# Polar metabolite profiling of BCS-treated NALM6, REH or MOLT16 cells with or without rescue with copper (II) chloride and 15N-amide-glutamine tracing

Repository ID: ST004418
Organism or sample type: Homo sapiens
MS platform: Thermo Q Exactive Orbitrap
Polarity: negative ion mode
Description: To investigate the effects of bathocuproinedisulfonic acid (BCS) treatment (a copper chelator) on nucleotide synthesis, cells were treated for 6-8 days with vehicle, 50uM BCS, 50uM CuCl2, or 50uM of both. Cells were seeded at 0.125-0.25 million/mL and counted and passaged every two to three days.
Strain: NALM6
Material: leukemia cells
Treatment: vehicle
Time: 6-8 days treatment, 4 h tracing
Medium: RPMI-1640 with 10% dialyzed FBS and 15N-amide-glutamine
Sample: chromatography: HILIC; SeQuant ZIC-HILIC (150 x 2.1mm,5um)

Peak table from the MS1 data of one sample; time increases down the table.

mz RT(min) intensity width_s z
129.057 2.44 2.3e6 6 1
237.052 2.44 1.7e6 4 1
518.052 2.44 2.5e5 4 1
173.120 2.44 2.0e5 12 -
179.001 2.44 1.8e5 16 -
334.051 2.44 1.7e5 6 1
112.987 2.44 1.2e5 53 -
461.042 2.46 7.7e5 6 1
661.056 2.46 5.7e5 6 1
515.982 2.46 3.4e5 6 1
475.112 2.46 2.1e5 3 -
526.166 2.46 2.0e5 4 1
165.068 2.47 1.6e6 7 -
121.042 2.47 1.6e6 12 -
149.037 2.47 8.7e5 9 -
133.042 2.47 2.9e5 7 -
151.053 2.47 1.4e5 7 -
137.026 2.47 1.4e5 22 -
151.041 2.49 1.3e5 55 -
381.982 2.54 1.1e6 16 1
148.989 2.54 1.2e5 15 -
182.988 2.57 3.9e5 18 -
383.977 2.59 1.3e5 12 -
192.068 2.62 4.7e5 19 1
136.042 2.62 1.8e5 92 -
80.965 2.64 9.0e5 31 -
179.057 2.67 1.4e5 61 -
261.937 2.69 6.6e5 16 1
101.061 2.69 2.5e5 49 -
364.062 2.69 2.1e5 22 -
126.013 2.71 6.4e5 16 1
178.985 2.71 2.0e5 16 -
310.003 2.74 2.8e5 18 1
149.995 2.74 1.3e5 10 -
170.010 2.76 1.8e5 19 -
179.990 2.76 1.7e5 60 -
413.943 2.78 1.9e5 26 -
143.073 2.79 1.4e5 79 -
134.049 2.79 1.3e5 34 -
172.959 2.81 3.2e5 9 -
232.925 2.81 1.2e5 4 -
133.996 2.84 1.4e5 68 -
448.966 2.86 4.7e5 55 -
148.989 2.86 1.3e5 19 -
148.025 2.86 1.2e5 58 -
161.991 2.89 9.0e5 95 1
179.997 2.91 2.4e6 86 -
180.989 2.91 1.5e6 90 -
179.002 2.91 2.1e5 48 -
149.999 2.94 1.4e6 86 -
190.056 2.94 1.1e6 22 -
150.991 2.94 8.6e5 83 -
353.050 2.96 4.4e5 15 -
178.985 2.96 2.2e5 27 -
179.993 2.96 1.7e5 71 -
121.031 2.99 1.5e6 25 1
447.975 2.99 1.1e6 54 -
366.970 2.99 9.8e5 18 -
533.993 2.99 4.6e5 13 -
407.002 2.99 3.8e5 25 -
339.030 2.99 1.9e5 18 1
442.933 2.99 1.9e5 30 1
415.008 2.99 1.4e5 25 -
151.995 2.99 1.3e5 54 -
397.947 3.04 7.2e5 27 -
186.115 3.11 1.3e5 27 -
564.003 3.14 1.6e5 13 -
198.955 3.14 1.3e5 48 -
468.953 3.14 1.3e5 39 -
122.004 3.16 1.9e5 77 -
154.016 3.16 1.7e5 39 -
490.882 3.19 5.9e5 32 -
166.986 3.19 1.5e5 71 -
167.000 3.19 1.2e5 15 -
150.003 3.21 1.7e6 90 -
147.022 3.21 1.3e6 86 -
122.009 3.21 7.2e5 70 -
220.019 3.21 4.8e5 52 1
202.037 3.21 2.4e5 15 -
392.986 3.24 2.1e5 31 -
176.040 3.24 2.0e5 22 -
109.042 3.26 1.8e6 6 -
132.058 3.26 1.8e6 6 -
157.053 3.26 6.5e5 6 -
120.058 3.26 6.5e5 4 -
91.030 3.26 6.1e5 10 -
83.025 3.26 5.2e5 57 -
124.053 3.26 5.1e5 6 -
82.041 3.26 4.9e5 6 -
131.037 3.26 4.1e5 6 -
92.026 3.26 2.7e5 10 -
105.047 3.26 2.4e5 6 -
95.025 3.26 2.3e5 6 -
214.073 3.26 2.3e5 6 -
137.037 3.26 2.1e5 59 -
148.989 3.26 1.4e5 10 -
244.946 3.26 1.3e5 3 -
227.105 3.26 1.3e5 7 -
173.010 3.26 1.2e5 15 -
378.989 3.28 8.0e5 24 -
290.980 3.29 7.7e5 29 -
492.877 3.29 1.5e5 34 -
142.965 3.31 1.4e6 7 -
161.011 3.31 6.2e5 13 -
186.005 3.31 4.3e5 18 -
89.025 3.34 9.9e5 24 -
117.021 3.34 8.6e5 22 -
204.977 3.34 2.4e5 13 -
179.001 3.34 1.9e5 13 -
113.026 3.34 1.2e5 46 -
177.998 3.34 1.2e5 16 -
124.993 3.36 2.2e6 10 -
135.032 3.36 9.0e5 27 -
383.966 3.36 3.6e5 22 1
287.998 3.36 2.0e5 19 -
153.990 3.36 1.9e5 7 -
413.960 3.36 1.7e5 18 -
106.997 3.36 1.7e5 6 -
742.541 3.36 1.3e5 6 -
291.983 3.36 1.3e5 16 -
260.923 3.39 5.6e5 34 -
122.026 3.39 1.8e5 61 -
138.987 3.41 2.1e6 9 -
107.993 3.41 1.8e6 9 -
552.937 3.41 3.3e5 12 -
152.000 3.41 2.6e5 22 -
414.920 3.41 2.1e5 31 -
404.930 3.41 1.3e5 21 -
124.994 3.43 2.2e6 12 1
167.990 3.43 9.0e5 43 -
136.996 3.43 8.6e5 95 -
268.047 3.43 3.3e5 17 -
426.705 3.43 2.9e5 8 -
153.989 3.43 2.1e5 6 -
140.000 3.43 1.5e5 16 -
148.989 3.43 1.3e5 6 -
426.890 3.45 1.2e5 7 -
396.999 3.46 1.5e6 30 1
151.965 3.46 1.1e6 40 -
412.956 3.46 8.9e5 28 -
426.914 3.46 5.9e5 15 -
322.981 3.46 4.1e5 29 -
120.011 3.46 3.5e5 22 -
94.996 3.46 2.9e5 13 -
152.984 3.46 2.6e5 13 -
171.014 3.46 2.4e5 21 -
165.998 3.46 1.7e5 40 -
137.009 3.46 1.5e5 7 -
426.993 3.46 1.4e5 11 -
199.961 3.46 1.3e5 10 -
149.995 3.46 1.3e5 7 -
427.177 3.48 2.1e5 12 -
276.981 3.48 2.9e5 19 -
143.073 3.48 1.8e5 6 -
168.068 3.48 1.8e5 18 -
184.895 3.48 1.8e5 10 -
169.989 3.48 1.7e5 16 -
154.958 3.48 1.6e5 6 -
152.973 3.51 1.6e6 41 1
185.962 3.51 8.4e5 12 -
153.990 3.51 3.2e5 6 -
124.014 3.51 1.9e5 12 -
209.004 3.53 6.3e5 70 -
856.880 3.53 5.5e5 16 -
216.934 3.53 3.9e5 34 -
430.940 3.53 3.1e5 15 -
426.710 3.53 2.3e5 8 -
402.968 3.53 1.7e5 9 -
179.057 3.53 1.6e5 9 -
152.037 3.53 1.3e5 13 -
240.997 3.53 1.2e5 3 -
73.030 3.56 8.2e5 16 -
166.056 3.56 3.8e5 132 -
71.014 3.56 3.1e5 31 -
191.021 3.56 2.9e5 29 -
213.468 3.56 1.6e5 7 -
229.036 3.56 1.3e5 9 -
151.995 3.56 1.2e5 6 -
123.010 3.58 2.3e6 16 -
135.988 3.58 2.0e6 18 1
150.987 3.58 8.6e5 35 -
139.965 3.58 5.7e5 32 -
87.009 3.58 5.3e5 20 -
115.005 3.58 4.5e5 19 -
184.971 3.58 3.9e5 7 -
83.014 3.58 3.8e5 13 -
127.005 3.58 3.4e5 12 -
152.997 3.58 2.9e5 13 -
848.602 3.58 2.1e5 6 -
154.971 3.58 2.1e5 6 -
108.996 3.58 1.9e5 15 -
184.979 3.58 1.6e5 6 -
103.004 3.58 1.5e5 6 -
192.031 3.58 1.5e5 10 -
274.985 3.61 2.5e6 32 -
854.883 3.61 2.0e6 15 1
426.907 3.61 1.0e6 31 -
80.965 3.61 1.0e6 43 -
430.929 3.61 7.7e5 22 -
426.976 3.61 4.5e5 12 -
214.973 3.61 4.3e5 25 -
123.058 3.61 3.8e5 18 -
106.737 3.61 3.1e5 20 -
876.864 3.61 2.8e5 16 -
110.026 3.61 1.8e5 9 -
155.016 3.61 1.4e5 13 -
82.030 3.61 1.3e5 7 -
426.698 3.62 3.3e5 10 -
153.008 3.63 1.2e6 32 -
152.984 3.63 4.8e5 9 -
199.949 3.63 3.3e5 15 -
187.949 3.63 2.2e5 15 -
295.964 3.63 2.0e5 20 -
263.955 3.63 1.4e5 9 -
139.991 3.65 1.8e6 6 -
212.966 3.65 9.6e5 26 -
198.978 3.65 8.4e5 23 -
190.971 3.65 6.1e5 16 -
382.984 3.65 3.6e5 8 -
186.966 3.65 2.6e5 16 -
140.973 3.65 2.2e5 19 -
183.954 3.65 2.1e5 13 -
129.032 3.65 2.0e5 9 -
154.914 3.65 1.4e5 18 -
99.009 3.68 2.5e6 16 -
83.991 3.68 3.6e5 9 -
80.981 3.68 2.8e5 16 -
230.963 3.68 2.4e5 8 -
308.961 3.68 2.0e5 6 -
522.961 3.68 1.8e5 6 -
307.003 3.70 2.2e5 6 -
520.964 3.70 1.0e6 3 -
156.967 3.70 9.9e5 28 -
291.950 3.70 5.6e5 13 -
290.958 3.70 5.5e5 19 -
448.920 3.70 5.1e5 3 -
427.170 3.70 3.9e5 18 -
127.969 3.70 3.8e5 6 -
262.983 3.70 3.8e5 4 -
398.979 3.70 3.2e5 15 -
141.021 3.70 3.0e5 15 -
259.998 3.70 1.6e5 4 -
291.957 3.72 1.6e6 41 -
340.963 3.72 2.0e5 7 -
185.962 3.73 1.1e6 25 -
144.960 3.73 5.1e5 23 -
185.029 3.73 3.2e5 18 -
275.014 3.73 2.7e5 6 -
243.991 3.73 2.2e5 7 -
183.001 3.75 1.2e6 25 -
261.959 3.75 1.2e6 43 -
165.998 3.75 4.4e5 13 -
246.986 3.75 4.3e5 7 -
111.988 3.75 4.0e5 15 -
520.964 3.77 1.5e6 9 -
618.955 3.77 9.3e5 9 -
383.951 3.77 6.7e5 27 -
394.916 3.77 5.7e5 8 -
426.706 3.77 4.4e5 4 -
153.990 3.78 7.5e5 15 -
125.999 3.78 5.2e5 9 -
98.992 3.78 4.5e5 12 -
335.947 3.78 3.1e5 15 -
259.097 3.78 3.0e5 9 -
257.935 3.79 2.5e5 7 -
123.996 3.80 2.3e6 10 -
340.954 3.80 1.3e6 26 -
339.961 3.80 1.2e6 10 -
307.004 3.80 9.0e5 4 -
113.962 3.80 5.5e5 26 -
92.014 3.80 5.2e5 26 -
168.014 3.80 4.9e5 15 -
139.031 3.80 4.7e5 9 -
307.130 3.80 3.7e5 7 -
136.005 3.82 2.3e6 45 -
824.908 3.82 1.9e6 19 -
106.997 3.82 1.4e6 12 -
153.990 3.82 1.3e6 6 -
138.993 3.82 9.7e5 9 -
257.939 3.82 5.5e5 8 -
141.986 3.82 5.1e5 7 -
230.963 3.82 4.9e5 8 -
395.022 3.82 4.4e5 6 -
274.001 3.82 4.3e5 6 -
259.093 3.82 3.4e5 4 -
351.012 3.85 1.1e6 17 -
184.024 3.85 9.2e5 9 -
194.012 3.85 7.5e5 15 -
394.924 3.85 5.9e5 12 -
83.991 3.85 5.4e5 6 -
302.015 3.85 4.1e5 6 -
395.167 3.87 1.1e6 7 -
170.959 3.87 2.4e6 55 -
230.947 3.87 1.5e6 41 -
261.974 3.87 1.3e6 3 -
141.957 3.87 8.2e5 28 -
138.944 3.87 7.4e5 10 -
229.017 3.87 6.2e5 4 -
152.940 3.87 6.0e5 12 -
307.125 3.87 4.3e5 4 -
259.867 3.87 4.1e5 6 -
258.088 3.89 1.6e6 7 -
259.966 3.89 6.0e5 10 -
128.966 3.90 1.8e6 32 -
197.482 3.90 1.6e6 10 -
384.944 3.90 6.5e5 13 -
95.014 3.90 4.8e5 16 -
242.005 3.90 4.2e5 6 -
257.956 3.92 8.4e5 13 -
306.844 3.92 6.9e5 15 -
310.978 3.92 5.9e5 6 -
257.868 3.95 2.3e6 3 -
139.024 3.95 1.4e6 13 -
127.973 3.95 1.1e6 7 -
302.967 3.95 8.2e5 12 -
394.759 3.96 2.2e6 15 -
395.000 3.97 2.3e6 20 -
395.178 3.97 2.2e6 6 -
138.993 3.97 2.0e6 7 -
215.988 3.97 1.5e6 9 -
87.996 3.97 1.5e6 17 -
294.960 3.97 1.5e6 7 -
153.990 3.97 1.4e6 7 -
258.016 3.97 1.1e6 6 -
381.970 3.97 9.1e5 4 -
286.972 3.97 8.8e5 7 -
618.955 3.99 6.7e5 6 -
258.008 3.99 1.5e6 10 -
229.999 3.99 9.5e5 4 -
176.019 3.99 8.5e5 6 -
258.028 3.99 7.1e5 13 -
395.015 4.01 7.4e5 15 -
207.983 4.02 1.4e6 13 -
258.020 4.02 8.0e5 12 -
84.975 4.02 6.2e5 7 -
259.867 4.02 6.1e5 6 -
395.759 4.02 4.2e5 12 -
258.187 4.04 3.6e5 12 -
307.004 4.04 1.5e6 15 -
395.008 4.04 1.1e6 20 -
175.983 4.04 1.1e6 7 -
126.988 4.04 1.0e6 12 -
218.991 4.04 1.0e6 13 -
140.052 4.04 8.0e5 9 -
259.998 4.06 6.0e5 9 -
257.944 4.07 2.0e6 7 -
258.024 4.07 2.0e6 9 -
258.874 4.07 1.1e6 17 -
111.992 4.07 6.3e5 6 -
261.222 4.09 5.4e5 12 -
335.017 4.09 2.0e6 10 -
257.877 4.09 1.7e6 4 -
258.012 4.09 1.6e6 13 -
198.015 4.09 9.9e5 13 -
261.974 4.11 2.1e6 7 -
155.978 4.11 2.1e6 35 -
257.956 4.11 1.9e6 6 -
243.991 4.11 9.4e5 9 -
155.990 4.11 8.8e5 9 -
78.906 4.11 8.2e5 7 -
263.972 4.13 7.9e5 6 -
229.999 4.14 1.5e6 3 -
260.094 4.14 9.3e5 9 -
230.996 4.14 8.8e5 6 -
259.872 4.14 8.2e5 15 -
114.970 4.16 1.9e6 47 -
146.008 4.16 8.5e5 6 -
227.011 4.16 8.2e5 5 -
152.940 4.16 7.9e5 13 -
197.007 4.19 1.2e6 6 -
194.012 4.19 1.1e6 7 -
306.843 4.21 1.0e6 9 -
259.999 4.21 8.0e5 12 -
153.990 4.21 1.9e6 19 -
395.008 4.21 1.6e6 4 -
258.016 4.21 1.5e6 12 -
200.984 4.21 1.2e6 19 -
307.004 4.23 1.9e6 6 -
394.924 4.23 1.1e6 9 -
178.052 4.24 1.4e6 7 -
309.993 4.24 1.2e6 6 -
175.977 4.24 1.0e6 6 -
260.002 4.24 7.6e5 7 -
76.748 4.24 6.5e5 6 -
205.975 4.26 2.3e6 15 -
108.005 4.26 1.7e6 7 -
140.992 4.26 1.5e6 23 -
139.031 4.26 1.5e6 23 -
218.991 4.26 1.3e6 6 -
257.948 4.26 1.3e6 6 -
178.989 4.26 1.3e6 6 -
274.001 4.26 1.0e6 6 -
242.005 4.26 9.7e5 4 -
307.128 4.28 1.1e6 12 -
168.047 4.28 1.8e6 23 -
229.999 4.28 1.8e6 13 -
416.948 4.28 1.2e6 10 -
258.020 4.28 1.1e6 6 -
259.964 4.28 7.3e5 22 -
395.015 4.30 7.4e5 6 -
